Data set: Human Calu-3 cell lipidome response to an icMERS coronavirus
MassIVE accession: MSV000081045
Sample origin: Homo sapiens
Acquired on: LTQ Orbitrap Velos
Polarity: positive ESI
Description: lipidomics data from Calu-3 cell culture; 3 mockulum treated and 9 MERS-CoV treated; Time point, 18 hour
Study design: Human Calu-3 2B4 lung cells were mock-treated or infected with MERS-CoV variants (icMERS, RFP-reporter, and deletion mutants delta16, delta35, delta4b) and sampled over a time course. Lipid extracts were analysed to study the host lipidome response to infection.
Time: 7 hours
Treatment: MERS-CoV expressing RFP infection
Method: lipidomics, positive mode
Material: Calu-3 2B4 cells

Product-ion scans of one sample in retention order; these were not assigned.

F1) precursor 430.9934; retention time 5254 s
<311.354, 23> | <319.000, 49>
<320.910, 100> | <321.974, 9>
<343.186, 11> | <349.027, 29>
<371.230, 17> | <373.295, 14>
<413.335, 42> | <414.307, 13>

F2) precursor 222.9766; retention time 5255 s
<149.099, 11> | <151.168, 9>
<163.089, 25> | <165.053, 10>
<181.095, 13> | <181.916, 24>
<187.105, 12> | <195.121, 9>
<205.148, 100> | <206.140, 12>

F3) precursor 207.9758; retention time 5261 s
<95.036, 1> | <109.956, 1>
<157.962, 1> | <164.977, 1>
<166.086, 4> | <190.121, 1>
<192.977, 1> | <207.976, 100>

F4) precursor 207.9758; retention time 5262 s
<116.013, 34> | <147.896, 23>
<151.110, 24> | <166.197, 55>
<167.034, 34> | <180.167, 77>
<190.171, 72> | <191.093, 100>
<192.019, 22> | <193.199, 40>

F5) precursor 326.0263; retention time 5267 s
<241.129, 4> | <250.904, 4>
<265.289, 4> | <265.985, 100>
<267.022, 49> | <270.204, 5>
<290.346, 7> | <291.337, 6>
<307.366, 8> | <308.280, 38>

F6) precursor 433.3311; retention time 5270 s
<98.984, 100> | <104.992, 17>
<149.023, 40> | <186.995, 22>
<208.953, 24> | <210.950, 27>
<212.947, 5> | <228.925, 5>
<322.913, 5> | <415.093, 5>

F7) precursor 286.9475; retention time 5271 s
<104.992, 100> | <177.067, 42>
<196.101, 3> | <205.046, 6>

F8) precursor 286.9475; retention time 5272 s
<104.937, 100> | <183.053, 5>
<197.083, 7> | <204.976, 14>
<226.965, 15> | <229.114, 12>
<230.206, 6> | <245.072, 9>
<269.271, 39> | <270.205, 12>

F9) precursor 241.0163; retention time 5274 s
<113.094, 4> | <180.977, 100>
<181.946, 67> | <182.941, 13>
<195.209, 4> | <198.975, 7>
<200.176, 6> | <205.223, 6>
<223.185, 42> | <224.178, 6>

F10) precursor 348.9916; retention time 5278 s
<123.058, 8> | <195.039, 10>
<267.081, 19> | <278.204, 12>
<289.181, 18> | <291.169, 15>
<293.228, 10> | <307.187, 14>
<313.218, 9> | <331.234, 100>

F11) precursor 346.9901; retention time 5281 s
<163.067, 19> | <187.041, 15>
<219.219, 12> | <273.186, 18>
<287.211, 27> | <289.196, 28>
<303.374, 23> | <305.231, 26>
<329.154, 100> | <330.158, 18>

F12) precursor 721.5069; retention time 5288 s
<184.019, 36> | <636.153, 18>
<639.299, 22> | <647.359, 25>
<661.636, 49> | <662.473, 25>
<702.787, 19> | <703.840, 100>
<704.619, 25> | <705.427, 17>

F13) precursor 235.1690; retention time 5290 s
<137.124, 4> | <151.096, 6>
<175.135, 7> | <177.213, 9>
<179.058, 10> | <193.017, 100>
<193.971, 9> | <207.229, 6>
<217.193, 36> | <218.139, 9>

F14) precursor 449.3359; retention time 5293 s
<142.184, 78> | <149.023, 100>
<150.026, 93> | <165.198, 66>
<207.959, 73> | <263.123, 68>
<282.310, 66> | <291.122, 62>
<410.685, 56> | <417.152, 63>

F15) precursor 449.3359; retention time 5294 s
<140.999, 24> | <142.114, 25>
<289.319, 25> | <290.154, 38>
<291.113, 39> | <389.168, 33>
<391.226, 24> | <413.278, 16>
<431.391, 100> | <432.376, 20>

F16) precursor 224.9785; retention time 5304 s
<151.086, 20> | <165.154, 13>
<167.163, 8> | <168.058, 13>
<179.189, 28> | <182.110, 15>
<183.091, 17> | <189.138, 10>
<207.184, 100> | <208.118, 13>

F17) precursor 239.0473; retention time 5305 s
<124.125, 5> | <133.045, 8>
<178.951, 100> | <179.834, 5>
<181.051, 8> | <182.154, 10>
<196.021, 11> | <197.010, 39>
<221.177, 36> | <222.178, 5>

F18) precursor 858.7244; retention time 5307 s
<184.036, 100> | <541.989, 7>
<630.243, 5> | <712.688, 6>
<771.562, 6> | <773.647, 14>
<799.621, 14> | <801.040, 7>
<840.883, 14> | <841.683, 17>

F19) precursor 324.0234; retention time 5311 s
<169.182, 11> | <180.017, 24>
<263.988, 100> | <264.946, 93>
<266.079, 40> | <267.035, 12>
<288.159, 11> | <305.277, 33>
<306.275, 69> | <307.204, 25>

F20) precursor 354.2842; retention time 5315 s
<103.012, 100> | <175.043, 55>
<183.004, 3> | <266.889, 9>
<273.139, 4> | <291.257, 6>
<294.358, 30> | <295.278, 5>
<336.246, 33> | <337.277, 48>

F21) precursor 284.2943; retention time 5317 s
<214.198, 7> | <224.262, 6>
<225.198, 6> | <226.075, 6>
<242.141, 5> | <243.050, 9>
<249.303, 34> | <266.116, 40>
<267.192, 100> | <268.208, 9>

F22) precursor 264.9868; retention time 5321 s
<221.992, 6> | <222.977, 100>
<223.978, 80> | <224.979, 26>
<247.242, 5> | <264.987, 81>

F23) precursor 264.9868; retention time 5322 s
<111.126, 4> | <123.160, 6>
<135.118, 4> | <149.072, 9>
<163.147, 4> | <177.119, 5>
<205.083, 4> | <209.158, 5>
<247.236, 100> | <248.237, 5>

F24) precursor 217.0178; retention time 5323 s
<59.028, 9> | <110.972, 13>
<130.037, 10> | <155.057, 64>
<157.062, 100> | <158.010, 35>
<158.962, 13> | <173.007, 59>
<176.052, 12> | <199.052, 84>

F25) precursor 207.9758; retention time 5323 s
<98.096, 2> | <151.068, 1>
<155.027, 1> | <166.086, 3>
<190.122, 2> | <190.157, 2>
<207.976, 100>

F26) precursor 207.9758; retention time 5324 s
<116.007, 21> | <121.028, 25>
<128.036, 49> | <150.164, 46>
<151.049, 81> | <162.173, 28>
<165.082, 78> | <165.939, 43>
<166.953, 19> | <191.093, 100>

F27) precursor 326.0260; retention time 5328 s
<230.161, 6> | <241.064, 4>
<263.095, 5> | <265.136, 5>
<266.081, 100> | <267.032, 62>
<267.946, 7> | <290.307, 6>
<308.211, 33> | <309.306, 9>

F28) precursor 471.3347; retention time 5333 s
<271.342, 29> | <287.144, 23>
<386.707, 70> | <397.384, 23>
<411.124, 72> | <412.087, 31>
<413.464, 45> | <414.215, 22>
<453.401, 100> | <454.460, 53>

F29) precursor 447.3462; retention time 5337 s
<85.034, 20> | <99.042, 14>
<141.015, 74> | <148.952, 5>
<289.075, 100> | <307.181, 32>
<429.342, 3> | <431.166, 3>

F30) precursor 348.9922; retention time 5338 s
<104.992, 67> | <123.079, 51>
<137.161, 41> | <138.046, 47>
<149.881, 45> | <171.100, 42>
<175.018, 43> | <216.231, 46>
<288.981, 100> | <290.221, 42>

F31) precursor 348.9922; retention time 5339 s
<195.134, 15> | <205.150, 22>
<264.048, 19> | <266.912, 20>
<289.321, 36> | <303.226, 28>
<305.123, 28> | <306.112, 17>
<313.307, 17> | <331.249, 100>

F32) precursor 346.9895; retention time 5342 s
<163.155, 15> | <208.924, 14>
<219.196, 14> | <264.971, 33>
<272.216, 13> | <287.177, 45>
<288.735, 18> | <305.177, 23>
<329.331, 100> | <330.284, 34>

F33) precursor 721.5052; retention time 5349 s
<184.089, 51> | <537.276, 26>
<623.582, 28> | <637.255, 43>
<639.280, 30> | <661.588, 43>
<662.763, 43> | <663.736, 62>
<703.482, 100> | <704.543, 31>

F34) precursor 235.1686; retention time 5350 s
<108.926, 1> | <114.952, 5>
<132.963, 9> | <156.999, 8>
<175.010, 1> | <179.106, 11>
<193.020, 27> | <235.169, 100>

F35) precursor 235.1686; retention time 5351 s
<175.123, 9> | <176.156, 4>
<177.199, 4> | <179.080, 16>
<192.998, 100> | <194.062, 8>
<207.220, 5> | <217.254, 26>
<218.214, 8> | <235.167, 54>

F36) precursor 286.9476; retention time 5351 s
<104.992, 100> | <177.067, 24>
<204.957, 5>

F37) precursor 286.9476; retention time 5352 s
<104.921, 100> | <177.083, 44>
<185.111, 11> | <204.912, 35>
<213.101, 25> | <227.180, 16>
<228.970, 13> | <244.088, 19>
<259.229, 21> | <269.203, 30>

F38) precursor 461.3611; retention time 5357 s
<85.064, 23> | <99.106, 27>
<140.972, 71> | <155.098, 39>
<289.153, 100> | <303.179, 80>
<307.229, 25> | <401.183, 28>
<403.292, 24> | <443.339, 74>

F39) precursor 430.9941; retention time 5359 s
<98.984, 100> | <104.992, 29>
<114.056, 3> | <144.015, 4>
<208.953, 34> | <210.949, 16>
<247.121, 3> | <311.293, 23>
<312.295, 6> | <410.101, 4>

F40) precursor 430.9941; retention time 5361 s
<312.334, 14> | <318.944, 79>
<320.958, 100> | <341.159, 12>
<343.108, 27> | <349.070, 52>
<371.178, 31> | <373.188, 11>
<412.430, 15> | <413.356, 74>

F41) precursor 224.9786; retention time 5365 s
<151.148, 13> | <165.122, 11>
<167.061, 9> | <168.130, 10>
<179.121, 31> | <182.160, 9>
<183.195, 20> | <184.101, 16>
<197.193, 11> | <207.103, 100>

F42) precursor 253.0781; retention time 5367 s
<125.111, 6> | <138.132, 11>
<168.929, 14> | <192.992, 61>
<195.074, 8> | <196.210, 10>
<207.107, 9> | <210.939, 100>
<235.141, 71> | <236.241, 8>

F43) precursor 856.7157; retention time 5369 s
<183.954, 100> | <572.690, 14>
<574.710, 14> | <600.603, 23>
<769.565, 13> | <796.515, 17>
<797.799, 52> | <798.629, 16>
<813.774, 22> | <838.606, 20>

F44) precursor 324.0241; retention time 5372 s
<239.108, 12> | <263.097, 12>
<263.977, 99> | <264.944, 100>
<266.074, 24> | <268.151, 12>
<282.136, 15> | <305.222, 17>
<306.226, 87> | <307.218, 15>

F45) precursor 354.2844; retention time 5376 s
<102.997, 100> | <175.025, 60>
<240.157, 4> | <267.044, 13>
<269.243, 6> | <294.160, 8>
<296.201, 7> | <297.328, 4>
<336.243, 30> | <337.207, 50>

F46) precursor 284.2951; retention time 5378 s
<142.033, 5> | <151.104, 6>
<203.109, 14> | <224.167, 10>
<225.161, 11> | <227.151, 7>
<242.236, 6> | <249.258, 33>
<266.181, 35> | <267.232, 100>

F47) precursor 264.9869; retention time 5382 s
<221.993, 6> | <222.977, 100>
<223.978, 76> | <224.979, 25>
<247.242, 6> | <264.987, 86>

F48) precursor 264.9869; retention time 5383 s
<81.043, 5> | <97.114, 6>
<108.982, 5> | <137.074, 7>
<149.110, 7> | <177.119, 7>
<205.050, 6> | <206.884, 8>
<219.129, 8> | <247.166, 100>

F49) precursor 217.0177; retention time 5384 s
<130.003, 8> | <143.100, 9>
<155.048, 63> | <157.138, 51>
<158.020, 23> | <161.106, 8>
<173.045, 92> | <173.965, 15>
<175.143, 24> | <199.136, 100>

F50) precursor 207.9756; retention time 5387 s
<116.080, 38> | <138.100, 14>
<150.108, 24> | <150.972, 16>
<166.056, 89> | <167.969, 21>
<180.025, 77> | <190.198, 83>
<191.128, 100> | <193.130, 25>

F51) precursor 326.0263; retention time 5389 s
<241.111, 6> | <265.065, 7>
<266.024, 100> | <267.034, 50>
<268.252, 10> | <281.272, 6>
<284.061, 15> | <307.272, 5>
<308.225, 39> | <309.218, 15>

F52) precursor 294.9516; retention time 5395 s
<123.081, 49> | <136.105, 30>
<138.000, 36> | <149.132, 30>
<149.945, 33> | <178.971, 43>
<179.027, 90> | <207.099, 51>
<277.207, 30> | <294.952, 100>

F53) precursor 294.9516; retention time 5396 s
<123.053, 12> | <177.096, 7>
<179.089, 10> | <221.094, 7>
<235.065, 31> | <236.201, 8>
<237.157, 13> | <276.196, 6>
<277.249, 100> | <278.221, 7>

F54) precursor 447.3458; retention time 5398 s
<85.013, 19> | <99.094, 17>
<141.007, 80> | <148.918, 6>
<289.065, 100> | <307.139, 30>
<429.325, 5>

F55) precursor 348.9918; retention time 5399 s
<104.992, 32> | <151.187, 27>
<182.990, 29> | <203.146, 29>
<210.080, 32> | <288.983, 100>

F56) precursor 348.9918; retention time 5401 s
<149.037, 10> | <186.976, 14>
<211.142, 15> | <267.055, 14>
<289.133, 37> | <291.138, 24>
<307.246, 12> | <313.221, 21>
<331.271, 100> | <332.200, 15>

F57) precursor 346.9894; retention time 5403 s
<177.041, 8> | <187.067, 11>
<262.065, 8> | <262.994, 12>
<285.163, 20> | <287.046, 22>
<291.243, 11> | <305.125, 22>
<319.375, 12> | <329.264, 100>
